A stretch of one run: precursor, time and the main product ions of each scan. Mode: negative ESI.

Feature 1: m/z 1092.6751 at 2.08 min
- 121.0257 | 7
- 192.0445 | 36
- 289.0967 | 14
- 333.0691 | 7
- 333.0845 | 14
- 742.5390 | 7
- 744.5429 | 67
- 744.5889 | 7
- 880.6164 | 44
- 881.5131 | 14
- 881.6007 | 7
- 881.6508 | 7
- 1092.6760 | 100

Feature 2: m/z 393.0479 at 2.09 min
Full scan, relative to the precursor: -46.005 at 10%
- 59.0103 | 26
- 61.9850 | 13
- 74.0048 | 38
- 119.9429 | 13
- 135.0306 | 26
- 171.0549 | 13
- 192.0484 | 100
- 192.0660 | 13
- 194.0378 | 13
- 249.0558 | 13

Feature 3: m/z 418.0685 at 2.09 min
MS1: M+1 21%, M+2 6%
- 59.0157 | 4
- 61.9884 | 22
- 71.9951 | 4
- 74.0096 | 43
- 171.0568 | 6
- 174.0599 | 4
- 192.0465 | 100
- 277.0265 | 7
- 289.1039 | 7

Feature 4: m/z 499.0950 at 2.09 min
- 61.9850 | 4
- 74.0012 | 4
- 74.0060 | 4
- 94.9194 | 4
- 111.0206 | 8
- 171.0549 | 8
- 172.9826 | 4
- 174.0506 | 8
- 192.0504 | 100
- 193.0409 | 4
- 255.1127 | 8
- 277.0241 | 4
- 281.0425 | 4
- 289.0919 | 4
- 300.0767 | 4
- 321.1406 | 4
- 353.0416 | 4
- 355.0668 | 4
- 377.0227 | 4

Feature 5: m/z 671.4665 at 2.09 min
- 61.9873 | 14
- 192.0523 | 14
- 227.2027 | 14
- 253.2153 | 68
- 255.2317 | 41
- 281.2475 | 27
- 389.2201 | 27
- 391.2130 | 14
- 417.2342 | 27
- 435.2453 | 14
- 589.4414 | 14
- 662.4517 | 27
- 662.4770 | 27
- 663.3634 | 14
- 671.4584 | 100

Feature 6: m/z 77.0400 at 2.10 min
- 59.9706 | 100

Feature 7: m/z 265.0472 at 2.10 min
- 61.9895 | 100
- 77.0416 | 68
- 79.9546 | 14
- 96.9619 | 92
- 116.0646 | 14
- 121.0304 | 54
- 139.0806 | 14
- 149.0826 | 14
- 173.0881 | 14
- 190.0423 | 14

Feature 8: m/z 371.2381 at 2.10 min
- 59.0125 | 33
- 74.0036 | 33
- 74.0254 | 67
- 96.9633 | 67
- 121.0304 | 67
- 174.0544 | 33
- 265.1475 | 67
- 293.2400 | 33
- 293.2617 | 100
- 294.2684 | 33
- 325.2507 | 67
- 337.2546 | 33

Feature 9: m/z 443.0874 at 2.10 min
- 61.9895 | 15
- 74.0060 | 15
- 192.0466 | 22
- 293.2520 | 7
- 351.2540 | 7
- 351.2725 | 15
- 397.0239 | 100
- 398.0184 | 7

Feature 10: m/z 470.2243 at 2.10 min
- 61.9851 | 50
- 74.0048 | 50
- 192.0447 | 100
- 216.0789 | 25
- 289.1040 | 25
- 307.2733 | 50
- 351.2698 | 75
- 353.0286 | 25
- 375.0421 | 25
- 385.2525 | 25

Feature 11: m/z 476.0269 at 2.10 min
- 61.9873 | 15
- 74.0036 | 31
- 119.9476 | 46
- 169.0907 | 15
- 171.0587 | 15
- 192.0525 | 100
- 255.1061 | 15
- 283.2542 | 15
- 287.1459 | 31
- 289.0897 | 15
- 351.2540 | 15
- 353.0471 | 15
- 375.0230 | 15
- 418.0615 | 15
- 432.0942 | 15
- 470.2378 | 15

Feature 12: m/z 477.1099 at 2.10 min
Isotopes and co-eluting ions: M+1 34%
- 74.0060 | 14
- 119.9538 | 7
- 121.0288 | 7
- 129.0537 | 3
- 146.9610 | 3
- 149.0568 | 3
- 153.0008 | 3
- 158.0597 | 3
- 169.0870 | 3
- 171.0569 | 3
- 192.0525 | 100
- 193.0547 | 3
- 255.1084 | 3
- 283.2542 | 3
- 287.1340 | 3
- 289.0945 | 3

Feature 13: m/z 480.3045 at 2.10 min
- 169.0998 | 25
- 192.0427 | 100
- 193.0586 | 25
- 214.0430 | 25
- 253.2065 | 25
- 255.2251 | 50
- 256.2340 | 25
- 283.2660 | 50
- 284.2507 | 25
- 289.0992 | 25
- 289.3167 | 25
- 435.0610 | 25
- 477.3365 | 25
- 480.2974 | 50

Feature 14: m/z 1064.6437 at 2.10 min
- 121.0304 | 11
- 192.0427 | 22
- 289.1017 | 11
- 304.0943 | 11
- 333.0975 | 100
- 744.5587 | 56
- 745.5483 | 11
- 770.5743 | 11
- 806.5339 | 11
- 880.5252 | 22
- 880.5544 | 22
- 880.5961 | 45
- 881.4970 | 34
- 881.5220 | 11
- 881.5637 | 11
- 881.5971 | 11

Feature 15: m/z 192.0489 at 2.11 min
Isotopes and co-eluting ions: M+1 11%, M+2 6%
- 71.9928 | 30
- 74.0085 | 100
- 117.0339 | 3
- 134.0252 | 3
- 177.0387 | 5

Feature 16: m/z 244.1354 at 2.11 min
- 41.9951 | 100
- 61.9840 | 100
- 148.0293 | 100

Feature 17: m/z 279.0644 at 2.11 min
- 61.9862 | 50
- 91.0526 | 25
- 92.0219 | 25
- 96.9633 | 50
- 115.0435 | 25
- 121.0273 | 25
- 135.0258 | 100
- 153.0894 | 25
- 251.0757 | 25

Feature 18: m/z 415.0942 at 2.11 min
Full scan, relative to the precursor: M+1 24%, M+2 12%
- 59.0115 | 10
- 71.9892 | 7
- 74.0109 | 34
- 80.9149 | 3
- 158.0562 | 3
- 171.0569 | 7
- 192.0466 | 100
- 192.0719 | 3
- 193.0508 | 3
- 284.2697 | 3
- 289.0969 | 3
- 375.0094 | 3

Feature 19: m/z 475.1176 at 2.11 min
- 74.0097 | 40
- 114.0300 | 20
- 119.9445 | 40
- 169.1071 | 20
- 192.0447 | 100
- 193.0469 | 20
- 281.2477 | 40
- 282.2595 | 40
- 287.1316 | 40

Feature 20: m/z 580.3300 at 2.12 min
- 61.9873 | 12
- 152.9991 | 12
- 192.0486 | 12
- 224.0664 | 12
- 281.2523 | 100
- 355.0618 | 12
- 506.3076 | 48
- 506.3360 | 36

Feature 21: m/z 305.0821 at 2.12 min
- 59.0114 | 100
- 59.0179 | 50
- 121.0303 | 100
- 157.1318 | 50

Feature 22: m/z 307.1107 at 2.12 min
- 59.0125 | 50
- 61.9862 | 50
- 129.0505 | 50
- 135.0274 | 100

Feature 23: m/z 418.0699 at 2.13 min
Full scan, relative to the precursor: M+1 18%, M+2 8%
- 61.9873 | 21
- 74.0072 | 31
- 158.0596 | 3
- 171.0586 | 10
- 174.0617 | 3
- 192.0465 | 100
- 277.0265 | 6

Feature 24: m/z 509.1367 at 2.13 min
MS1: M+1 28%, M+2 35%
- 61.9895 | 15
- 74.0084 | 15
- 114.0359 | 15
- 119.9445 | 10
- 121.9379 | 5
- 149.0619 | 15
- 156.0258 | 5
- 157.0789 | 10
- 158.0243 | 10
- 169.0997 | 25
- 171.0641 | 5
- 174.0580 | 15
- 174.0692 | 10
- 176.9956 | 5
- 177.0087 | 5
- 192.0504 | 82
- 211.1255 | 5
- 245.0275 | 5
- 249.0558 | 5
- 249.9925 | 5
- 250.0480 | 10
- 255.1195 | 10
- 267.0865 | 5
- 281.2545 | 57
- 283.2564 | 5
- 284.2647 | 10
- 287.1385 | 100
- 289.1039 | 5
- 290.0962 | 5
- 302.0443 | 5
- 311.0755 | 20
- 311.0928 | 5
- 312.0875 | 5
- 318.0659 | 5
- 355.0722 | 10
- 393.3142 | 10

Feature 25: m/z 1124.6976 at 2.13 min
- 158.0296 | 11
- 192.0562 | 34
- 287.1290 | 11
- 287.1481 | 11
- 289.1039 | 34
- 333.1076 | 11
- 353.0495 | 23
- 355.0589 | 11
- 365.1136 | 95
- 387.0968 | 45
- 389.0538 | 23
- 470.1095 | 11
- 514.0927 | 23
- 580.1447 | 23
- 580.1583 | 23
- 580.1616 | 11
- 581.1639 | 11
- 689.1821 | 11
- 718.9217 | 11
- 721.1840 | 96
- 721.4481 | 11
- 721.4745 | 23
- 721.5048 | 23
- 722.1805 | 23
- 1124.7103 | 100

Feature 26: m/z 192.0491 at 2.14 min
- 71.9951 | 23
- 74.0084 | 100
- 91.0593 | 3
- 99.9875 | 3
- 117.0384 | 3
- 134.0300 | 6
- 177.0349 | 3

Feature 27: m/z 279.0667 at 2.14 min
- 71.9808 | 50
- 71.9939 | 100
- 74.0024 | 100
- 77.0329 | 50
- 91.0526 | 100
- 115.0344 | 50
- 117.0369 | 100
- 121.0288 | 50
- 124.0416 | 50
- 134.0218 | 50

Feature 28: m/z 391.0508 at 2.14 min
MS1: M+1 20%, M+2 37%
- 59.0158 | 6
- 74.0096 | 33
- 117.0339 | 3
- 121.0195 | 3
- 132.0155 | 3
- 141.0128 | 3
- 158.0667 | 3
- 165.0550 | 3
- 171.0568 | 6
- 192.0504 | 100
- 193.0507 | 3
- 196.0335 | 3
- 249.9969 | 3
- 289.0967 | 3
- 290.0627 | 6
- 291.0687 | 3
- 347.0791 | 3

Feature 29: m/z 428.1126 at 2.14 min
- 61.9884 | 100
- 74.0048 | 5
- 74.0120 | 7
- 169.0924 | 5
- 192.0485 | 40
- 255.1217 | 3
- 287.1409 | 7
- 394.3181 | 3

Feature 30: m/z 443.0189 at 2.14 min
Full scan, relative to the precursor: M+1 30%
- 61.9906 | 4
- 74.0060 | 12
- 79.9584 | 4
- 87.0103 | 4
- 192.0485 | 54
- 287.1266 | 4
- 307.2756 | 4
- 339.2650 | 4
- 350.3143 | 4
- 351.2697 | 8
- 367.0331 | 4
- 397.0237 | 100
- 398.0126 | 8
- 398.0378 | 8
- 443.0218 | 15

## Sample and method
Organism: Homo sapiens
Acquired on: ABI Sciex 6600 TripleTOF
Study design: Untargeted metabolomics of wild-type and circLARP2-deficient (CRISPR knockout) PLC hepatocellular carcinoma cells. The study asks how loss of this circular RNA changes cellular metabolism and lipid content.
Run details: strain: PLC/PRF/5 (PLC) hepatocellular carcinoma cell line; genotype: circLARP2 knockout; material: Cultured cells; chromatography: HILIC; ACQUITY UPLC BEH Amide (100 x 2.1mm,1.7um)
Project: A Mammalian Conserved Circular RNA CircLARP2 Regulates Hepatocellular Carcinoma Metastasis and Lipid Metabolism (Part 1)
